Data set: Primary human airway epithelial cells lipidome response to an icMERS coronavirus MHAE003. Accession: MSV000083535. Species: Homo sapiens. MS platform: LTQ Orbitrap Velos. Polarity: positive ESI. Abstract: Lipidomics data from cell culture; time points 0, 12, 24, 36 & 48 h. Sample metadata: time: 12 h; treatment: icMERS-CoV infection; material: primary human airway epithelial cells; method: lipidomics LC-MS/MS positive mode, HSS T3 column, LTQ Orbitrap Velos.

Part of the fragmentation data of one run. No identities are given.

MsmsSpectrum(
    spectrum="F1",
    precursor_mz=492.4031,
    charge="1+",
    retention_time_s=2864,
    msms={473.6658: 3, 448.4169: 3, 447.4731: 100, 417.6524: 3}
)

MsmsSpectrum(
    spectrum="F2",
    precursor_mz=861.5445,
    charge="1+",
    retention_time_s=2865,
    msms={844.8912: 22, 843.8397: 99, 843.0457: 17, 676.8220: 18, 601.7002: 100, 575.7772: 16, 501.5195: 23, 497.3701: 30, 483.4822: 18, 479.3083: 32}
)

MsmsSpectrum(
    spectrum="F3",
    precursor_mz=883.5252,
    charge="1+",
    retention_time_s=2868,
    msms={641.6948: 8, 623.6918: 100, 622.7067: 9, 621.6908: 4, 601.6597: 35, 283.8843: 3, 283.0869: 79}
)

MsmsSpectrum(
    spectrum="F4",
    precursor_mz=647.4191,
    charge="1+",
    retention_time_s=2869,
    msms={647.4221: 73, 591.3595: 100, 535.2968: 65, 479.2344: 9}
)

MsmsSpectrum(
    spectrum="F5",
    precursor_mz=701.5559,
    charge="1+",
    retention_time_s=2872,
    msms={683.7856: 18, 683.0748: 2, 642.6420: 10, 641.6210: 11, 184.1344: 100}
)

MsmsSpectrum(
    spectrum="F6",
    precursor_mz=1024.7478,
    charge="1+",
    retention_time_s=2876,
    msms={283.2633: 100, 255.2317: 99, 227.2005: 99, 155.0703: 3, 133.0859: 2, 111.0442: 3, 99.0441: 3}
)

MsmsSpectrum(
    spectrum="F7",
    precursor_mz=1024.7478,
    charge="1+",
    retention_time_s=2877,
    msms={1007.9790: 18, 1007.2498: 6, 543.5208: 2, 515.4933: 2, 359.4079: 3, 284.0322: 7, 283.3039: 100, 256.0597: 2, 255.2721: 61, 227.2467: 43}
)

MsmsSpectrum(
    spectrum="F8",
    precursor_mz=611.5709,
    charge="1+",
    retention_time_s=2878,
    msms={416.0360: 16, 356.0702: 100, 355.0701: 70, 300.0612: 18, 299.0614: 21, 286.0096: 18, 285.0095: 26, 239.0948: 12, 221.0840: 29, 149.0447: 23}
)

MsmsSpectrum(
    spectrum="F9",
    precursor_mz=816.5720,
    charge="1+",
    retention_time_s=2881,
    msms={799.8812: 21, 798.8583: 100, 782.7900: 32, 780.8195: 18, 704.8075: 9, 680.1195: 6, 631.8015: 62, 575.6665: 6, 341.6751: 5, 184.1093: 10}
)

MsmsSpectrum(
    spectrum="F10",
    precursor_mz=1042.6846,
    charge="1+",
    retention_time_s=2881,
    msms={1025.0554: 9, 951.6832: 16, 880.8539: 44, 821.7227: 4, 718.8125: 32, 717.6335: 3, 557.6643: 3, 556.7019: 100, 538.7726: 16, 498.5664: 3}
)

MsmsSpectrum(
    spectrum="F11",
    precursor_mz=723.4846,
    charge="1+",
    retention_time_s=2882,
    msms={706.6768: 8, 705.7295: 28, 704.7784: 18, 665.6853: 8, 664.5719: 100, 660.7491: 6, 391.4388: 9, 390.3246: 19, 364.3515: 11, 184.0849: 13}
)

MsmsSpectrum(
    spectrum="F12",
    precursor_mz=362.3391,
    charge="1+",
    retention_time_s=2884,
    msms={362.3401: 100, 344.3317: 2, 334.3538: 1, 306.7471: 1, 204.8533: 1, 194.8473: 1, 169.0212: 1, 130.8842: 1, 109.1020: 2, 95.0858: 2}
)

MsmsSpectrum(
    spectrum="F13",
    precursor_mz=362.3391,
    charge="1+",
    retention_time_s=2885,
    msms={345.4230: 100, 305.8203: 51, 302.3571: 35, 291.8132: 37, 270.3094: 28, 236.1994: 38, 152.1697: 27, 149.1912: 36, 136.1791: 39, 117.0497: 28}
)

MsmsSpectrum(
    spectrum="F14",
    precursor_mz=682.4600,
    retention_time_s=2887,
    msms={665.7204: 100, 664.4749: 66, 637.7506: 12, 622.8853: 18, 618.8727: 10, 610.1074: 10, 524.6081: 11, 344.3038: 14, 185.1383: 11, 184.1678: 10}
)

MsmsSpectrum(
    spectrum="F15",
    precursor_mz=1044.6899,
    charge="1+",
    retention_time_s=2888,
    msms={1026.9911: 19, 953.8689: 17, 882.8254: 73, 881.9764: 25, 720.8173: 28, 719.9220: 20, 718.8051: 13, 558.6851: 100, 557.6664: 85, 556.7034: 58}
)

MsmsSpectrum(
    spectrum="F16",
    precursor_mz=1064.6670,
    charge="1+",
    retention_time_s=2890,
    msms={903.8464: 40, 902.8568: 100, 527.3356: 4}
)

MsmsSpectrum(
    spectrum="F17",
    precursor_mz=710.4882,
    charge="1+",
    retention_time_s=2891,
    msms={665.4326: 5, 647.4221: 100, 609.3694: 22, 591.3597: 70, 553.3075: 35, 551.3287: 2, 535.2969: 30, 497.2450: 22, 495.2655: 5, 479.2340: 5}
)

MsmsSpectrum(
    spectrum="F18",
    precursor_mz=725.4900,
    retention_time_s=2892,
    msms={707.7675: 45, 706.7201: 38, 666.6570: 32, 665.6654: 56, 584.7450: 14, 365.4234: 45, 364.4066: 100, 362.4460: 17, 361.4142: 30, 255.3185: 11}
)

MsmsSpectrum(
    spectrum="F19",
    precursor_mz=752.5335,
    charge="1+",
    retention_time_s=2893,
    msms={734.7908: 54, 693.6899: 20, 692.6630: 30, 665.5555: 54, 647.6123: 18, 611.7830: 22, 390.3981: 100, 364.3827: 16, 363.4084: 41, 184.1289: 89}
)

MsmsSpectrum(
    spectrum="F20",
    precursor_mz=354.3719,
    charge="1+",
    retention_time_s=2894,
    msms={337.3512: 79, 327.2693: 2, 318.3634: 10, 269.1170: 5, 267.1242: 4, 238.2157: 3, 175.1619: 83, 153.1629: 3, 103.1253: 100, 86.1093: 23}
)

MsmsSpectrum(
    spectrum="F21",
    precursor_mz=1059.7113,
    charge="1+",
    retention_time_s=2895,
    msms={1042.9801: 63, 1042.2097: 77, 1024.0786: 42, 1020.0190: 100, 992.5551: 46, 986.0067: 42, 939.2838: 44, 764.6691: 77, 763.0917: 45, 588.6160: 43}
)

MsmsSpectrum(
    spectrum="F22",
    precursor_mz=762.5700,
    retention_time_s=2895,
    msms={621.5453: 15, 603.5352: 8, 577.5096: 14, 576.5010: 2, 339.2894: 8, 265.2526: 2, 186.0772: 4, 185.0769: 8, 184.0733: 100}
)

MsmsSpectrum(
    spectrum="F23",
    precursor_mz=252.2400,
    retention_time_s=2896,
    msms={234.2681: 4, 210.2608: 6, 195.2484: 38, 166.1067: 4, 154.1281: 3, 153.1607: 100, 138.8686: 5, 138.1097: 100}
)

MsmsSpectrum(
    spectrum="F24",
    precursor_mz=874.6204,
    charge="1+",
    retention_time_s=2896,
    msms={857.9452: 12, 856.8025: 39, 842.0028: 6, 840.8750: 17, 815.4178: 6, 798.8318: 8, 762.9039: 6, 761.8867: 7, 689.9486: 100, 643.9240: 6}
)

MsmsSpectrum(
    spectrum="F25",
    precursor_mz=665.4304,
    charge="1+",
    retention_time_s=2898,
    msms={648.5079: 5, 647.6461: 100, 609.5242: 34, 591.5862: 10, 553.5287: 2}
)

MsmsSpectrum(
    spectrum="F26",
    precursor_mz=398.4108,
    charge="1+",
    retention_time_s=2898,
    msms={381.4626: 100, 367.4166: 5, 363.4432: 35, 342.3900: 11, 337.3957: 16, 281.1834: 8, 199.1677: 6, 188.9608: 8, 184.0758: 5, 113.1497: 6}
)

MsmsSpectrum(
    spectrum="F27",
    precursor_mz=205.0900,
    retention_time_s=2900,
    msms={196.1454: 3, 188.9240: 8, 188.1020: 12, 177.2094: 17, 171.0998: 4, 164.0063: 5, 149.0775: 100, 141.8798: 3, 135.1476: 62, 105.9222: 7}
)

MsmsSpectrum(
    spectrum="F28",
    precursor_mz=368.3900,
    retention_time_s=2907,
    msms={352.2233: 28, 327.3001: 12, 325.3453: 50, 311.3762: 100, 293.3422: 13, 282.7892: 17, 268.3164: 14}
)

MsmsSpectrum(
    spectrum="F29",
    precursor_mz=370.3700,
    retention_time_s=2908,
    msms={370.3701: 100, 339.3260: 45, 328.0822: 1, 326.3419: 3, 312.3175: 1, 311.3147: 2, 300.3263: 3, 300.2906: 3, 298.3108: 2, 282.3149: 2}
)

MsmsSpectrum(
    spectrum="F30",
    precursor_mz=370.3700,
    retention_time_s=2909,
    msms={353.3720: 100, 334.4017: 26, 329.2610: 45, 323.7374: 10, 296.3654: 5, 295.2147: 15, 283.2696: 5, 256.9459: 6, 195.2477: 11, 140.1390: 7}
)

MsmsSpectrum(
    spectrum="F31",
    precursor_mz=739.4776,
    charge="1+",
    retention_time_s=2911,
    msms={649.4285: 4, 599.5038: 4, 488.3876: 4, 341.3068: 3, 186.0775: 7, 185.0769: 17, 184.0732: 100, 149.1339: 3, 121.1022: 3, 95.0858: 3}
)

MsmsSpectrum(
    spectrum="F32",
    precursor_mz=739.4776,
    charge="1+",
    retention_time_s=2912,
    msms={723.8192: 13, 722.7939: 95, 721.8053: 38, 695.6741: 16, 681.6870: 35, 680.7172: 37, 599.7233: 100, 475.6566: 14, 377.4473: 34, 184.1839: 73}
)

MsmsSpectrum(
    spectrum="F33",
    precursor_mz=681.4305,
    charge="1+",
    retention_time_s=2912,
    msms={647.4224: 14, 591.3599: 24, 569.3027: 25, 537.2764: 65, 535.2973: 27, 513.2404: 100, 481.2138: 66, 457.1776: 26, 439.2037: 14, 184.0734: 23}
)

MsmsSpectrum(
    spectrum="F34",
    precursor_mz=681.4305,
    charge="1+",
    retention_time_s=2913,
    msms={647.5984: 12, 626.3207: 5, 625.4985: 100, 591.5347: 3, 569.4633: 15, 184.1133: 3}
)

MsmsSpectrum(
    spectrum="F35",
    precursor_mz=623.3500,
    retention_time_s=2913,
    msms={567.2816: 12, 511.2239: 100, 455.1618: 37, 399.0988: 5}
)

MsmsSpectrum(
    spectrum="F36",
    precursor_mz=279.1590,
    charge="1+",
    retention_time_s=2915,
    msms={205.1100: 100, 149.0875: 18}
)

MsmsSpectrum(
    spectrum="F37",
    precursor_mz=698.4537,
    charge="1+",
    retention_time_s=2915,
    msms={515.4684: 10, 514.4595: 11, 385.4234: 48, 384.4192: 100, 362.2464: 11, 337.2725: 13, 335.2597: 8, 314.3427: 13, 311.2585: 12, 184.0741: 9}
)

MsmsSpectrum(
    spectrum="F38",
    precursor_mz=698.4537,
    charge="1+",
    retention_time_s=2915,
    msms={681.6559: 100, 681.0275: 14, 679.7711: 2, 639.7065: 3, 638.6547: 5, 603.3909: 3, 362.3554: 3}
)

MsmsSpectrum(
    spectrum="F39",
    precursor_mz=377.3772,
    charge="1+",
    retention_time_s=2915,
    msms={191.1794: 53, 167.1432: 75, 149.1327: 51, 137.1326: 47, 125.0962: 54, 123.1170: 100, 111.1170: 49, 109.1014: 99, 97.1014: 58, 95.0857: 56}
)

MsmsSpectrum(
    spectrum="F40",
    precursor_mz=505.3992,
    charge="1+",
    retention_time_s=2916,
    msms={497.1393: 25, 486.6923: 61, 475.6813: 21, 473.7338: 91, 469.6842: 53, 450.1169: 19, 449.4904: 100, 448.7455: 63, 429.7302: 28, 417.6772: 20}
)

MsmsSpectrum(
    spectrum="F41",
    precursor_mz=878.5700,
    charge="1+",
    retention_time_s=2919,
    msms={860.9802: 65, 846.8507: 33, 842.6807: 27, 833.8759: 100, 832.9673: 43, 820.8601: 27, 820.0336: 38, 818.9686: 30, 793.8573: 59, 722.8345: 27}
)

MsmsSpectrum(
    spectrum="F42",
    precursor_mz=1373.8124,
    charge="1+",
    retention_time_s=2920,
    msms={1359.5897: 63, 1343.9995: 90, 1330.6724: 38, 1316.0201: 33, 1313.3723: 100, 1164.2740: 43, 883.0446: 33, 725.5552: 38, 655.5704: 34, 599.6409: 52}
)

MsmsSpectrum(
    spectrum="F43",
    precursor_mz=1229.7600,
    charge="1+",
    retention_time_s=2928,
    msms={1212.2651: 59, 1118.3519: 98, 1117.3342: 100, 1091.2281: 53, 1090.2089: 66, 1006.3340: 31, 999.3505: 48, 704.7507: 26, 699.9944: 24, 544.8330: 18}
)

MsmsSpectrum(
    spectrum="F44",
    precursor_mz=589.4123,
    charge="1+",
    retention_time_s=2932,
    msms={571.7244: 14, 570.7551: 4, 544.6279: 2, 534.1614: 5, 533.4871: 100, 531.8029: 4, 515.6160: 2}
)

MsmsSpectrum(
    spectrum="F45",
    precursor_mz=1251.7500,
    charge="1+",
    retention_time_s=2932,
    msms={1251.7477: 100, 1048.6666: 4, 1047.6647: 4, 1046.6603: 1, 886.6141: 10, 885.6113: 13, 884.6099: 5, 730.2388: 1, 389.1253: 1, 388.1216: 2}
)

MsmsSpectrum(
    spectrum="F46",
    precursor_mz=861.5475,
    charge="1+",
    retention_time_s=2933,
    msms={844.8348: 12, 843.8652: 31, 803.7592: 11, 802.0356: 9, 776.8124: 10, 749.8284: 10, 730.7920: 8, 676.9264: 9, 601.6967: 100, 537.7549: 10}
)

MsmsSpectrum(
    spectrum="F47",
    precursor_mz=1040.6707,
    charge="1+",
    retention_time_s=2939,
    msms={1023.9844: 4, 1022.9202: 100, 1021.6132: 5, 928.9962: 6, 928.0703: 10, 878.7764: 15, 860.7607: 12, 575.6402: 3, 554.7016: 15, 536.6857: 25}
)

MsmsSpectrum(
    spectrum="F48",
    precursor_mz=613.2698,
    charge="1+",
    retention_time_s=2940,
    msms={596.3138: 100, 594.8736: 11, 557.5696: 3, 358.1805: 3, 357.2061: 3, 356.2829: 2, 340.0491: 20, 240.0917: 2, 239.2808: 31}
)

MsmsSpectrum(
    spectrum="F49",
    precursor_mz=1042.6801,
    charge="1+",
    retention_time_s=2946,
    msms={1024.9279: 100, 970.0123: 7, 951.8352: 43, 930.1080: 12, 923.9604: 6, 863.0580: 6, 861.9911: 8, 700.9333: 6, 556.8547: 10, 536.7424: 11}
)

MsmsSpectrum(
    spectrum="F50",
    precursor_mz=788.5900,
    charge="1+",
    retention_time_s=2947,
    msms={770.8499: 11, 730.7714: 19, 728.8134: 3, 676.7347: 3, 675.7572: 3, 603.7666: 100, 602.7891: 18, 601.7257: 11, 184.9021: 4, 184.1262: 26}
)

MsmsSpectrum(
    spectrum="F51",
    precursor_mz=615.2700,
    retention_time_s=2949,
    msms={598.5610: 100, 597.9335: 47, 596.8555: 16, 558.7861: 9, 557.7008: 5, 516.6110: 6, 515.7047: 5, 342.2326: 11, 340.1959: 10, 241.2854: 6}
)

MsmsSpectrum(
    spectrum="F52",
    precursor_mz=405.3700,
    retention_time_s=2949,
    msms={348.4063: 6, 294.2614: 3, 293.3250: 100, 167.1138: 2}
)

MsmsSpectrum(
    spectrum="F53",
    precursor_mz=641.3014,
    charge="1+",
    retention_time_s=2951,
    msms={624.7653: 8, 623.7443: 37, 622.7334: 31, 596.6055: 29, 595.9580: 11, 585.5931: 100, 584.8333: 14, 583.6829: 13, 542.6542: 19, 529.4372: 11}
)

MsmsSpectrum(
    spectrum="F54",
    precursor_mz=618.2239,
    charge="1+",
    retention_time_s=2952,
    msms={600.7926: 97, 599.8807: 100, 582.8804: 11, 581.7343: 12, 561.8060: 15, 559.7812: 13, 558.9270: 14, 558.0216: 10, 520.7458: 10, 506.5921: 13}
)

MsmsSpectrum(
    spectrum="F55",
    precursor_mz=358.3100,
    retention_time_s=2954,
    msms={358.4247: 1, 358.4017: 1, 358.3112: 100, 358.2406: 1, 358.2207: 1, 358.2003: 1, 358.1800: 1, 358.1562: 1, 357.3832: 12}
)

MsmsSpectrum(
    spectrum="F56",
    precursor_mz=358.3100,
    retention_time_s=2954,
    msms={342.2682: 21, 341.3650: 52, 340.4070: 100, 339.7538: 21, 323.2369: 22, 290.6875: 14, 282.3065: 15, 256.2124: 22, 233.2818: 12, 130.1629: 13}
)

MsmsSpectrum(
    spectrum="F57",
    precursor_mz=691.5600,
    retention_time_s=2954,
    msms={186.0778: 13, 185.0770: 29, 184.0734: 100}
)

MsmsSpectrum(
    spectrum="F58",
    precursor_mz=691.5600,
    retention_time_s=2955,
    msms={673.7742: 23, 672.8055: 9, 635.5029: 5, 633.6995: 2, 186.0945: 11, 185.0916: 33, 184.1159: 100}
)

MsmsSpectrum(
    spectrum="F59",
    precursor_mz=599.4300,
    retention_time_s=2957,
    msms={581.5770: 9, 580.5678: 14, 543.3591: 18, 524.4986: 6, 487.2911: 6, 482.4568: 9, 398.3708: 6, 313.2981: 7, 268.2719: 20, 267.2684: 100}
)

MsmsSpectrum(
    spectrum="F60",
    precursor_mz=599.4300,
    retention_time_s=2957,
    msms={581.7155: 78, 580.7715: 100, 543.5853: 42, 542.6215: 23, 538.8680: 8, 524.7817: 8, 510.7471: 8, 398.4196: 11, 296.3706: 8, 268.3076: 11}
)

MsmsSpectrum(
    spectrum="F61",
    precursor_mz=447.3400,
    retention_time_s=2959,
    msms={431.2250: 6, 430.1201: 7, 429.5092: 100, 307.2726: 19, 289.8399: 3, 289.1840: 94, 179.1754: 38, 149.0907: 64, 141.1166: 44, 99.0833: 9}
)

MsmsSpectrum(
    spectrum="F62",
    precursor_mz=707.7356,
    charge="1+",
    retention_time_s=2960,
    msms={652.4153: 3, 355.3764: 14, 354.3732: 13, 187.0819: 4, 186.0775: 19, 185.0769: 17, 184.0733: 100}
)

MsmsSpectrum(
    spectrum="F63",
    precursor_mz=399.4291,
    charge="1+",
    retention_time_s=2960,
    msms={381.3921: 58, 380.3877: 12, 371.4085: 100, 370.4045: 55, 369.3951: 15, 355.3767: 27, 203.1403: 7, 199.0721: 21, 105.0338: 9, 97.1010: 7}
)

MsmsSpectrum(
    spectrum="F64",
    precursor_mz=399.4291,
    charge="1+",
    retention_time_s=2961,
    msms={382.4614: 17, 368.7142: 12, 301.3429: 4, 299.2253: 100, 259.3134: 6, 255.2627: 20, 231.2882: 4, 199.1014: 18, 128.1284: 4, 109.1401: 4}
)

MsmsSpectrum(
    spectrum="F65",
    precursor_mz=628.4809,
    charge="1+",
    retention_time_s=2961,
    msms={611.7335: 33, 610.8745: 100, 610.0554: 39, 582.8032: 17, 572.5848: 31, 568.8046: 20, 554.8118: 22, 541.6772: 75, 415.4186: 17, 346.4291: 23}
)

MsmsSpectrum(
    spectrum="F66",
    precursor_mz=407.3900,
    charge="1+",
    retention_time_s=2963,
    msms={390.2448: 53, 388.7540: 20, 293.3394: 100, 282.2171: 20, 268.0945: 17, 197.2098: 87, 169.2079: 70, 151.1652: 64, 137.1766: 62, 125.1366: 18}
)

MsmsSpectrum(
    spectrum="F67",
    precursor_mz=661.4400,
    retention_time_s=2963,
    msms={661.4388: 86, 605.3764: 100, 549.3133: 50, 493.2508: 10, 399.1723: 5}
)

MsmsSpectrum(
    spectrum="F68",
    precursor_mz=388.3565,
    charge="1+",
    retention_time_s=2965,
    msms={371.3647: 100, 368.2872: 14, 346.3299: 8, 343.3690: 9, 332.3020: 12, 316.3726: 23, 304.3240: 5, 220.2564: 8, 217.0960: 5, 105.0577: 8}
)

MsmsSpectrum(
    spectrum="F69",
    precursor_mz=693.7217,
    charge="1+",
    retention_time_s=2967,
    msms={569.4518: 5, 547.4738: 3, 354.3728: 100, 340.3573: 21, 186.0782: 3, 185.0770: 13, 184.0732: 85, 146.9819: 12}
)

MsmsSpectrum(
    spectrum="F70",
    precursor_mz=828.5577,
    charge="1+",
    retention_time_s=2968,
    msms={811.7917: 17, 810.8304: 100, 794.9089: 11, 770.7766: 11, 769.7390: 12, 768.7544: 29, 743.8914: 19, 643.7331: 13, 476.5161: 18, 184.0370: 23}
)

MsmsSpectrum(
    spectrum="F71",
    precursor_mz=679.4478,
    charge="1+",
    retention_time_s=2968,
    msms={662.6656: 10, 661.6113: 58, 647.9781: 3, 623.7059: 38, 622.6832: 3, 621.9579: 4, 567.5004: 6, 185.1740: 13, 184.1829: 100}
)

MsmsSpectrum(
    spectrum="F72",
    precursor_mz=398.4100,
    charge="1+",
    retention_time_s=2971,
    msms={380.3888: 35, 370.4046: 100, 368.3903: 3, 354.3727: 7, 352.3932: 5, 97.1012: 3}
)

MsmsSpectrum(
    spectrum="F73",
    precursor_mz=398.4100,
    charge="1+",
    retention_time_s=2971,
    msms={371.6551: 100, 364.6917: 9, 355.3926: 17, 343.2916: 10, 342.6586: 15, 326.7481: 12, 303.3698: 7, 299.3665: 12, 170.1790: 7, 96.8915: 7}
)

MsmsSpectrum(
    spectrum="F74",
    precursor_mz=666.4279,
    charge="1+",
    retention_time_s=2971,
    msms={649.6535: 15, 648.5927: 100, 631.0199: 4, 621.6468: 6, 610.5477: 21, 609.7811: 11, 608.7294: 10, 603.7285: 4, 592.5554: 4, 554.4290: 4}
)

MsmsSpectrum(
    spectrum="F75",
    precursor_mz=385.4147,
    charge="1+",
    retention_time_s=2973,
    msms={367.3416: 21, 355.3758: 60, 340.3589: 35, 324.3289: 20, 321.1120: 16, 213.2394: 49, 212.2373: 100, 194.8808: 15}
)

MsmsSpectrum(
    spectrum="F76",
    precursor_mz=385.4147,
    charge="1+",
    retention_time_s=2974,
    msms={368.6670: 54, 349.4107: 66, 327.3762: 97, 245.1167: 34, 233.2743: 58, 231.7622: 59, 213.2185: 100, 177.0879: 55, 171.1663: 37, 132.9769: 43}
)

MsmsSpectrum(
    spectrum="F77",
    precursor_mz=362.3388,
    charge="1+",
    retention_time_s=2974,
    msms={346.2177: 38, 343.6673: 63, 307.3404: 100, 306.3318: 78, 299.2591: 33, 271.7210: 30, 240.2343: 45, 225.1046: 30, 171.0735: 56, 152.1195: 40}
)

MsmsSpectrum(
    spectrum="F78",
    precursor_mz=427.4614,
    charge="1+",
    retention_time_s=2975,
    msms={411.3940: 12, 397.6924: 29, 392.8473: 13, 385.3795: 13, 369.7701: 13, 357.3356: 14, 296.8160: 13, 269.3351: 100, 259.3022: 28, 203.2254: 37}
)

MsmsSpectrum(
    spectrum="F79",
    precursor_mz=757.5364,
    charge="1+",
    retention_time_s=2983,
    msms={461.4191: 5, 460.4132: 3, 339.2861: 3, 186.0777: 13, 185.0768: 27, 184.0733: 100, 155.0105: 7, 140.1431: 3, 138.1275: 6, 125.0000: 4}
)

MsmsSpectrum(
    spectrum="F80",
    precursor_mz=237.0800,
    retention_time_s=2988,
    msms={237.0832: 14, 195.0361: 100, 134.9786: 8, 116.9681: 54}
)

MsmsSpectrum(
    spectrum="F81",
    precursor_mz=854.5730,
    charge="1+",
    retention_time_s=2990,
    msms={837.9246: 27, 836.9895: 100, 822.8154: 17, 769.5411: 16, 756.9319: 13, 742.8934: 26, 741.9202: 36, 669.8005: 19, 604.8342: 13, 588.7070: 15}
)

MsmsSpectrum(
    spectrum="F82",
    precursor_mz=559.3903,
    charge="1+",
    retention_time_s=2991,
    msms={542.5507: 2, 541.6696: 15, 540.6664: 5, 503.5259: 100, 502.8465: 29}
)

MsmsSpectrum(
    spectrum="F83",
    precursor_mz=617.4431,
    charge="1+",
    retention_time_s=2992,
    msms={600.6851: 10, 599.7375: 100, 598.8027: 30, 581.7892: 11, 561.6117: 11, 560.8930: 8, 559.4874: 69, 557.7034: 9, 505.5753: 11, 503.5065: 50}
)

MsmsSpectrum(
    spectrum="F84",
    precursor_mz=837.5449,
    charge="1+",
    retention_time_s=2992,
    msms={820.7438: 6, 819.8831: 41, 779.5747: 6, 777.8768: 12, 752.7461: 100, 725.8914: 9, 652.8229: 21, 628.7848: 10, 577.7257: 11, 227.2643: 12}
)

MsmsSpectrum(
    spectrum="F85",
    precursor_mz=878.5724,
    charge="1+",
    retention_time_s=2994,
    msms={861.8918: 32, 861.0020: 100, 860.0150: 42, 854.2627: 28, 846.8866: 26, 820.9148: 24, 780.8752: 25, 766.8782: 41, 609.7167: 38, 414.7303: 18}
)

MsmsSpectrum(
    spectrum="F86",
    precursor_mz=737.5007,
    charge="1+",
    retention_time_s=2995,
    msms={719.8633: 100, 718.8455: 30, 681.6622: 25, 680.7109: 33, 679.6902: 68, 661.7256: 33, 624.7721: 31, 596.5917: 26, 552.7789: 28, 184.0476: 38}
)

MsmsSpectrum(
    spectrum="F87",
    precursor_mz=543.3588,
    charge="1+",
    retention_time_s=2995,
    msms={475.2974: 17, 419.2346: 69, 363.1719: 100, 307.1093: 9}
)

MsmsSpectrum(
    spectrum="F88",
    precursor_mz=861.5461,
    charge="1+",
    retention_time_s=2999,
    msms={843.9128: 23, 829.8278: 17, 805.7723: 11, 730.7930: 100, 676.9723: 9, 601.8409: 59, 579.8290: 25, 285.0690: 13, 284.1937: 13, 283.1785: 55}
)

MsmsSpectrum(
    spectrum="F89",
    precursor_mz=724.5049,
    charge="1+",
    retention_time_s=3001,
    msms={679.4484: 27, 661.4377: 4, 623.3859: 86, 607.3913: 5, 605.3757: 4, 567.3236: 100, 551.3290: 16, 511.2611: 45, 495.2659: 15, 439.2032: 3}
)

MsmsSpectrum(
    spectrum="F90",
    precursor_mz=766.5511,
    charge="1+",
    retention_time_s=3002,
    msms={679.4359: 6, 623.3868: 17, 567.3195: 20, 511.2609: 10, 211.0361: 4, 186.0751: 5, 185.0768: 18, 184.0733: 100, 155.0102: 5, 95.0855: 4}
)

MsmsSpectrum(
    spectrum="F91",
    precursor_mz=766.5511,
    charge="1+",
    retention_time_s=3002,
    msms={749.7260: 39, 748.8079: 32, 747.8165: 11, 707.8303: 7, 679.6473: 100, 625.7381: 37, 624.7009: 7, 623.6626: 13, 185.1223: 6, 184.1268: 21}
)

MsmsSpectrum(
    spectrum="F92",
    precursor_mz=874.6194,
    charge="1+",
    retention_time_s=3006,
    msms={856.8674: 15, 843.0640: 5, 838.8917: 4, 762.8684: 5, 761.8160: 4, 689.8745: 35, 608.8503: 4, 197.0378: 4, 196.1596: 100, 195.0962: 35}
)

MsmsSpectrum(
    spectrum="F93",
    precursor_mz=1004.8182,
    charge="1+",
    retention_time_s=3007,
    msms={679.4479: 2, 623.3856: 11, 567.3231: 17, 551.3281: 2, 511.2609: 9, 495.2657: 3, 326.3781: 100}
)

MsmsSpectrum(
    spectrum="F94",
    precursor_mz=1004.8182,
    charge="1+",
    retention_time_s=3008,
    msms={680.5048: 2, 679.6203: 100, 624.2834: 2, 623.5583: 44, 607.6750: 2, 567.5123: 11, 511.4406: 2, 327.3224: 5}
)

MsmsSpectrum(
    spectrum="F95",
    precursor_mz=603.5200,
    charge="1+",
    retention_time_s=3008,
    msms={586.6740: 20, 585.7368: 15, 584.7618: 2, 547.4407: 8, 316.2371: 2, 315.3820: 49, 314.3871: 100, 271.3145: 6}
)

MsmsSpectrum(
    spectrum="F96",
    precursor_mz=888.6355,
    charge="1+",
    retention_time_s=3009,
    msms={872.0137: 16, 870.9670: 7, 857.9427: 12, 853.8469: 5, 831.9536: 8, 777.8452: 5, 629.7983: 7, 211.2072: 42, 210.2252: 100, 195.0595: 23}
)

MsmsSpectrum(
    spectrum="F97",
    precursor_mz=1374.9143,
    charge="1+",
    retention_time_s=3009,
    msms={1358.5020: 59, 1270.4362: 57, 1230.1370: 83, 1221.7656: 63, 1156.3959: 100, 1149.0613: 59, 1077.1243: 79, 1065.6107: 73, 948.8643: 80, 605.7400: 99}
)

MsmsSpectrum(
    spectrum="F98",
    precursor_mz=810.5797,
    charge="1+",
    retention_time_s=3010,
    msms={793.7854: 21, 792.9056: 34, 752.9669: 10, 695.6698: 16, 669.8273: 52, 652.7204: 9, 651.6783: 9, 625.7390: 100, 505.6067: 12, 184.1652: 13}
)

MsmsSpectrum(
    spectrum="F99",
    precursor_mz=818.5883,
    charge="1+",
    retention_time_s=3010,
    msms={801.9354: 19, 800.9078: 100, 800.2574: 17, 784.7117: 17, 760.8687: 29, 706.8270: 20, 705.8523: 18, 677.7787: 17, 635.0741: 12, 633.7938: 51}
)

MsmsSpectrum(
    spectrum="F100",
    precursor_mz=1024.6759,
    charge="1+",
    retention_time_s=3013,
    msms={1006.8837: 100, 866.9196: 8, 865.9133: 5, 862.7502: 13, 844.8711: 8, 682.8781: 13, 650.7280: 5, 649.6567: 7, 538.7125: 9, 520.6674: 35}
)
